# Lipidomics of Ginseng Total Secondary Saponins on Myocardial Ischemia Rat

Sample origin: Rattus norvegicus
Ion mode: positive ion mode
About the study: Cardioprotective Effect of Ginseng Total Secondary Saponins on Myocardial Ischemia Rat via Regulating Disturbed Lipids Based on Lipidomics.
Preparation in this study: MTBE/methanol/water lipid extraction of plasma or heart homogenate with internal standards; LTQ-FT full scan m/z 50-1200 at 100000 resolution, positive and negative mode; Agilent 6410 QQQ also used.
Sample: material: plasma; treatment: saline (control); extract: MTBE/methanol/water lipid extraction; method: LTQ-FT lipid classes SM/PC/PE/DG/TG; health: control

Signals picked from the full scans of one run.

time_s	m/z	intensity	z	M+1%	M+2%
1215	964.927	5.0e3	-	-	-
1217	679.491	1.8e3	-	-	-
1218	848.770	3.1e3	-	-	-
1219	876.804	4.4e3	-	-	-
1219	794.602	2.9e3	-	-	-
1222	804.547	3.0e3	-	-	-
1222	717.467	2.6e3	-	-	-
1225	815.700	2.5e3	-	-	-
1226	566.381	4.0e3	-	-	-
1228	811.603	5.4e3	-	-	-
1228	782.569	4.8e3	-	-	-
1228	429.240	2.4e3	-	-	-
1229	696.538	3.7e3	-	-	-
1232	897.773	4.3e3	-	-	-
1232	877.806	1.8e3	-	-	-
1234	577.519	4.6e3	-	-	-
1234	815.493	1.7e3	-	-	-
1235	905.673	1.8e3	-	-	-
1236	810.626	2.6e3	-	-	-
1237	413.266	4.7e3	-	-	-
1240	475.326	2.5e3	-	-	-
1242	454.293	1.9e3	-	-	-
1244	815.699	1.9e3	-	-	-
1244	815.493	1.7e3	-	-	-
1245	783.571	2.4e3	-	-	-
1249	681.518	3.5e3	-	-	-
1249	804.547	2.5e3	-	-	-
1251	679.488	2.1e3	-	-	-
1256	921.774	4.3e3	-	-	-
1256	897.773	3.3e3	-	-	-
1257	703.501	3.0e3	-	-	-
1259	622.576	2.9e3	-	-	-
1259	759.574	2.7e3	-	-	-
1265	810.626	2.6e3	-	-	-
1269	762.528	3.6e3	-	-	-
1269	815.492	2.1e3	-	-	-
1270	696.537	3.7e3	-	-	-
1271	679.488	1.8e3	-	-	-
1274	898.786	3.0e3	-	-	-
1275	900.802	3.5e3	-	-	-
1278	696.538	4.0e3	-	-	-
1278	877.807	2.2e3	-	-	-
1279	946.786	2.3e3	-	-	-
1280	811.604	4.7e3	-	-	-
1281	475.326	3.4e3	-	-	-
1281	749.531	2.9e3	-	-	-
1285	787.605	3.2e3	-	-	-
1285	703.500	3.0e3	-	-	-
1286	923.790	3.1e3	-	-	-
1288	475.326	2.7e3	-	-	-
1289	589.413	3.0e3	-	-	-
1289	566.381	2.3e3	-	-	-
1290	767.563	4.4e3	-	-	-
1293	622.577	2.9e3	-	-	-
1298	681.518	5.2e3	-	-	-
1298	429.240	2.4e3	-	-	-
1302	899.790	3.1e3	-	-	-
1304	566.428	5.8e3	-	-	-
1304	876.803	4.7e3	-	-	-
1305	922.787	4.0e3	-	-	-
1305	810.626	3.4e3	-	-	-
1306	441.189	2.8e3	-	-	-
1306	815.491	1.9e3	-	-	-
1307	877.806	2.8e3	-	-	-
1313	894.754	3.1e3	-	-	-
1314	577.519	4.1e3	-	-	-
1317	900.802	4.0e3	-	-	-
1317	897.774	3.6e3	-	-	-
1318	429.240	2.3e3	-	-	-
1321	921.773	4.0e3	-	-	-
1322	922.787	4.3e3	-	-	-
1322	762.527	3.4e3	-	-	-
1322	783.571	2.4e3	-	-	-
1328	696.538	4.2e3	-	-	-
1328	762.527	3.5e3	-	-	-
1329	681.518	4.0e3	-	-	-
1330	876.803	4.2e3	-	-	-
1331	759.573	3.0e3	-	-	-
1334	810.624	3.1e3	-	-	-
1335	901.804	1.9e3	-	-	-
1339	922.787	3.7e3	1	92	-
1339	899.790	2.2e3	-	-	-
1340	848.770	2.8e3	-	-	-
1340	815.492	2.5e3	-	-	-
1340	759.573	2.3e3	-	-	-
1344	703.500	2.2e3	-	-	-
1350	475.325	3.8e3	-	-	-
1350	923.790	2.6e3	-	-	-
1351	898.787	5.5e3	1	64	-
1351	759.572	3.0e3	-	-	-
1361	589.413	2.1e3	-	-	-
1362	475.326	3.1e3	-	-	-
1363	717.466	2.5e3	-	-	-
1369	815.491	3.5e3	-	-	-
1370	589.413	3.3e3	-	-	-
1371	810.625	3.2e3	-	-	-
1375	900.802	2.8e3	-	-	-
1376	897.774	3.0e3	-	-	-
1376	429.240	2.6e3	-	-	-
1378	922.785	3.9e3	-	-	-
1378	876.803	3.8e3	-	-	-
1380	759.573	2.1e3	-	-	-
1381	923.790	2.5e3	-	-	-
1383	762.527	3.3e3	-	-	-
1387	782.569	4.5e3	-	-	-
1387	900.803	2.6e3	-	-	-
1388	426.218	2.4e3	-	-	-
1394	767.561	3.6e3	-	-	-
1394	811.603	3.3e3	-	-	-
1395	815.490	2.4e3	-	-	-
1401	566.382	2.9e3	-	-	-
1403	870.754	1.7e3	-	-	-
1405	894.756	2.3e3	-	-	-
1408	475.326	2.8e3	-	-	-
1411	759.572	2.7e3	-	-	-
1414	413.266	4.1e3	-	-	-
1414	876.804	4.0e3	-	-	-
1415	441.188	3.2e3	-	-	-
1418	762.526	3.0e3	-	-	-
1423	589.413	3.3e3	-	-	-
1423	806.568	2.3e3	-	-	-
1426	877.805	3.3e3	-	-	-
1428	794.602	3.6e3	-	-	-
